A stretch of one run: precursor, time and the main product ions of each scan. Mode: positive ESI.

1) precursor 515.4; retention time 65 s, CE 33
[252.3,0.027], [258.2,0.056], [284.2,0.143], [295.3,0.113], [297.3,0.057], [298.2,0.050]
[310.2,0.036], [341.2,0.693], [342.4,0.146], [432.4,0.517], [433.4,0.124], [446.2,0.051]
[458.3,1.000], [459.3,0.214], [469.4,0.148], [470.5,0.051], [472.4,0.314], [473.5,0.080]
[484.3,0.086], [485.3,0.021], [497.3,0.216], [498.4,0.056]

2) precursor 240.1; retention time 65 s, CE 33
[197.1,1.000], [198.2,0.062], [211.1,0.319], [212.3,0.024], [223.1,0.045]

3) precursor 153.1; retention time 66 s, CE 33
[106.9,0.333], [125.1,0.021], [136.0,1.000]

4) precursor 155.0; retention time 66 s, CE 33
[107.0,0.081], [108.0,0.311], [109.1,0.224], [136.0,0.072], [136.9,1.000], [138.0,0.799]

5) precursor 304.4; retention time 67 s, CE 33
[133.0,0.209], [135.9,0.038], [142.9,0.035], [152.2,0.218], [153.0,0.504], [171.1,0.074]
[199.1,0.172], [207.0,0.044], [221.1,0.039], [224.9,0.047], [240.1,0.049], [243.2,0.035]
[248.8,0.038], [257.3,0.097], [260.1,0.095], [269.0,0.057], [272.0,0.037], [275.0,0.048]
[277.3,0.037], [285.2,0.386], [286.4,1.000], [287.1,0.689]

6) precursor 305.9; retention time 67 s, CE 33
[136.0,0.027], [152.9,1.000]

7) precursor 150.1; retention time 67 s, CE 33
[103.9,0.332], [106.0,0.029], [130.0,0.020], [131.9,0.270], [132.9,1.000], [150.2,0.032]

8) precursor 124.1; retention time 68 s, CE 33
[67.9,0.013], [81.0,0.005], [95.0,0.011], [106.0,0.012], [107.0,0.113], [123.9,1.000]

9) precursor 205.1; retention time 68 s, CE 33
[149.1,0.089], [169.0,0.076], [170.1,0.272], [186.0,0.383], [187.1,1.000], [188.0,0.068]

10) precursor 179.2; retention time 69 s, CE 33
[122.0,0.081], [130.1,0.049], [147.9,1.000], [149.1,0.073], [150.0,0.031], [162.1,0.047]

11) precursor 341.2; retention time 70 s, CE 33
[163.1,0.054], [179.0,0.075], [240.1,0.024], [258.1,0.377], [259.1,0.054], [272.2,0.048]
[284.2,1.000], [285.2,0.157], [295.3,0.085], [297.3,0.082], [298.3,0.231], [299.2,0.043]
[310.2,0.099], [311.2,0.020]

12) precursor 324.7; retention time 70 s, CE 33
[146.9,0.108], [163.1,1.000], [195.4,0.066], [197.2,0.091], [222.1,0.067], [235.4,0.077]
[242.1,0.250], [258.3,0.066], [261.7,0.081], [265.0,0.080], [266.0,0.087], [271.2,0.092]
[278.2,0.110], [289.3,0.070], [292.0,0.087], [296.0,0.141], [305.0,0.133], [305.6,0.363]
[306.4,0.433], [307.2,0.673], [308.5,0.121], [314.9,0.069]

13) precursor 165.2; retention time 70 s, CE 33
[84.0,0.062], [85.0,0.067], [105.9,0.211], [106.9,0.418], [119.9,0.028], [120.9,0.084]
[130.1,0.020], [131.0,0.104], [132.1,0.188], [133.0,1.000], [134.0,0.042]

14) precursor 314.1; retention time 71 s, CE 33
[116.9,0.402], [163.1,0.053], [201.0,0.024], [225.2,0.021], [243.1,0.074], [260.4,0.100]
[261.0,0.583], [277.5,0.057], [278.3,0.156], [279.0,0.776], [296.1,1.000], [297.1,0.056]

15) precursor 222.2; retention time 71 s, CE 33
[112.9,0.093], [168.9,0.106], [186.9,1.000], [187.9,0.039], [203.3,0.022], [204.3,0.152]
[205.0,0.082]

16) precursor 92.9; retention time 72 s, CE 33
[69.9,0.085], [74.9,0.103], [82.8,0.053], [92.9,1.000]

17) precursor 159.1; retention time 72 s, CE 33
[118.0,0.030], [132.1,0.014], [142.0,0.007], [144.1,0.010], [159.0,1.000]

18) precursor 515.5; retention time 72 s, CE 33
[179.0,0.031], [258.2,0.088], [284.2,0.183], [285.3,0.034], [292.3,0.020], [295.3,0.023]
[297.3,0.086], [298.3,0.057], [310.3,0.040], [341.2,1.000], [342.3,0.198], [432.4,0.444]
[433.3,0.099], [458.3,0.688], [459.3,0.157], [469.5,0.201], [470.4,0.060], [472.4,0.159]
[473.4,0.048], [484.3,0.040], [497.3,0.192], [498.4,0.063]

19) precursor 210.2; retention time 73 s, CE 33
[175.0,0.056], [178.0,0.031], [193.0,1.000]

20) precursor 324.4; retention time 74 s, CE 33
[163.1,0.261], [186.0,0.031], [219.8,0.033], [235.2,0.048], [250.3,0.064], [260.4,0.051]
[262.5,0.043], [268.2,0.056], [277.9,0.074], [279.1,0.041], [287.3,0.054], [288.0,0.032]
[289.2,0.058], [292.1,1.000], [293.1,0.046], [295.6,0.053], [297.1,0.055], [302.3,0.031]
[305.7,0.345], [306.5,0.122], [307.3,0.271], [315.9,0.054]

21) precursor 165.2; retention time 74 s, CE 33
[83.9,0.053], [85.0,0.058], [105.9,0.203], [106.9,0.420], [120.1,0.022], [121.1,0.093]
[130.1,0.025], [131.2,0.138], [131.9,0.126], [133.0,1.000], [134.0,0.046]

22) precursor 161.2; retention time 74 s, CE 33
[103.9,0.008], [119.0,0.015], [130.0,0.007], [133.0,0.009], [143.0,0.007], [143.9,0.007]
[146.1,0.008], [159.1,0.009], [161.1,1.000]

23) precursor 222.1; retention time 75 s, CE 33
[112.9,0.106], [169.1,0.107], [186.8,1.000], [190.0,0.025], [203.0,0.026], [204.0,0.116]
[204.9,0.185]

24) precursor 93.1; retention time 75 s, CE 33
[59.9,0.029], [74.9,0.321], [83.0,0.023], [92.9,1.000]

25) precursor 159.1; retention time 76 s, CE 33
[58.0,0.005], [102.0,0.006], [104.0,0.005], [117.9,0.028], [132.0,0.013], [141.1,0.014]
[142.1,0.009], [144.1,0.007], [159.0,1.000]

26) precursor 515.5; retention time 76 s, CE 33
[341.4,0.126], [432.4,0.105], [433.5,0.024], [458.3,0.129], [459.3,0.026], [469.3,1.000]
[470.4,0.281], [472.4,0.034], [497.4,0.074]

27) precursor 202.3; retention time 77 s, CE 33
[62.0,0.075], [102.0,1.000], [103.0,0.034], [146.1,0.096], [184.1,0.021]

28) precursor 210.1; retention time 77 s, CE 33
[175.0,0.060], [177.9,0.034], [193.1,1.000]

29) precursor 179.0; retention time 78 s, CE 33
[130.1,0.030], [132.0,0.420], [133.0,0.027], [148.0,1.000], [161.0,0.045], [162.0,0.026]

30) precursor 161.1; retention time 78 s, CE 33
[105.9,0.040], [106.9,0.286], [132.0,0.048], [144.0,1.000], [145.1,0.037], [161.1,0.305]

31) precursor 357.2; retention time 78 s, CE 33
[132.0,0.050], [179.1,1.000]

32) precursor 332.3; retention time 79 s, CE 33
[152.2,0.068], [170.1,0.084], [314.1,1.000], [315.2,0.142]

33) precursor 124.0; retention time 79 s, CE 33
[106.8,1.000], [123.9,0.087]

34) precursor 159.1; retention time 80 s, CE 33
[102.0,0.005], [118.1,0.031], [132.1,0.017], [140.0,0.005], [141.0,0.017], [142.0,0.009]
[144.1,0.007], [159.0,1.000]

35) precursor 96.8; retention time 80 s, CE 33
[95.9,0.248], [97.0,1.000]

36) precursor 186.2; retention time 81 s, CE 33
[140.0,0.191], [168.1,0.051], [169.1,1.000]

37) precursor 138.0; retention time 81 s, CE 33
[120.9,1.000]

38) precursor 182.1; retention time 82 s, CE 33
[134.1,0.038], [135.4,0.030], [136.1,0.185], [165.0,1.000]

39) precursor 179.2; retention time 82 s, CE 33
[119.9,0.042], [129.9,0.072], [131.9,1.000], [133.0,0.121], [148.0,0.422], [161.1,0.068]
[162.1,0.044]

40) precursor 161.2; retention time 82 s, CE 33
[80.0,0.023], [106.2,0.055], [107.0,0.235], [118.0,0.028], [130.0,0.023], [131.9,0.670]
[144.0,1.000], [146.1,0.027], [161.0,0.104]

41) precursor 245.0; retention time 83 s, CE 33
[112.9,1.000]

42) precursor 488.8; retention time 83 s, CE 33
[245.0,1.000], [357.3,0.023], [472.5,0.371]

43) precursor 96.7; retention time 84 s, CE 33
[79.0,0.005], [96.9,1.000]

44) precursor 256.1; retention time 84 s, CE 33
[238.4,0.204], [239.0,1.000]

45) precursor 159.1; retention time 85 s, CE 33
[101.9,0.011], [118.0,0.037], [127.0,0.005], [129.9,0.007], [132.1,0.015], [140.0,0.049]
[141.0,0.045], [142.1,0.010], [144.1,0.008], [159.1,1.000]

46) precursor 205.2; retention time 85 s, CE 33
[149.1,0.106], [160.0,0.031], [169.2,0.081], [170.1,0.261], [173.9,0.035], [186.0,0.354]
[187.0,1.000], [188.1,0.087]

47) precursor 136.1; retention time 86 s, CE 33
[89.0,0.253], [90.1,0.023], [91.0,0.020], [93.0,0.027], [106.9,0.094], [109.0,0.029]
[116.9,0.028], [118.9,0.861], [136.0,1.000]

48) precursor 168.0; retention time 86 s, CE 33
[126.0,0.542], [150.1,0.022], [150.9,1.000], [168.1,0.038]

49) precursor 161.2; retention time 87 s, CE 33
[105.9,0.050], [106.9,0.275], [118.0,0.021], [129.1,0.022], [130.0,0.035], [132.0,0.074]
[133.1,0.033], [142.1,0.024], [143.1,0.076], [144.0,1.000], [145.1,0.038], [146.1,0.027]
[161.0,0.077]

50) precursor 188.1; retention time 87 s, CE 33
[169.9,1.000]

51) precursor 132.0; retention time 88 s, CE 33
[85.9,1.000], [132.0,0.031]

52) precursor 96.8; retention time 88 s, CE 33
[95.9,0.447], [97.0,1.000]

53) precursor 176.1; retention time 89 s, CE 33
[129.9,1.000], [158.1,0.032], [159.1,0.029]

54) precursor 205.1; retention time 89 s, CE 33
[132.0,0.025], [149.0,0.127], [168.6,0.031], [169.3,0.086], [170.0,0.253], [174.0,0.022]
[186.0,0.427], [186.9,1.000], [188.0,0.216]

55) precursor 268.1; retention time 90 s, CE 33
[89.0,0.093], [136.0,1.000], [150.0,0.083], [233.0,0.037], [250.2,0.027], [250.9,0.070]

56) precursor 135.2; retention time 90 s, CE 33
[88.9,1.000], [135.1,0.034]

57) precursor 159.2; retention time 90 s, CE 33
[84.0,0.006], [101.9,0.020], [117.0,0.005], [118.0,0.040], [127.0,0.007], [129.9,0.006]
[132.0,0.020], [140.0,0.022], [141.1,0.075], [142.0,0.156], [144.1,0.009], [159.0,1.000]

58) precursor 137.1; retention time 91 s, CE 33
[89.0,0.297], [90.0,1.000], [91.0,0.027]

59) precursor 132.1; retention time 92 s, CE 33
[85.9,1.000], [132.0,0.041]

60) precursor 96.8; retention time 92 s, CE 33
[95.9,1.000], [96.9,0.938]

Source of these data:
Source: Nicotiana tabacum
Strain: White Burley
Method: LC-MS positive ion mode, Thermo LTQ
Material: leaf
Dataset: M-CMV infected Nicotiana tabacum
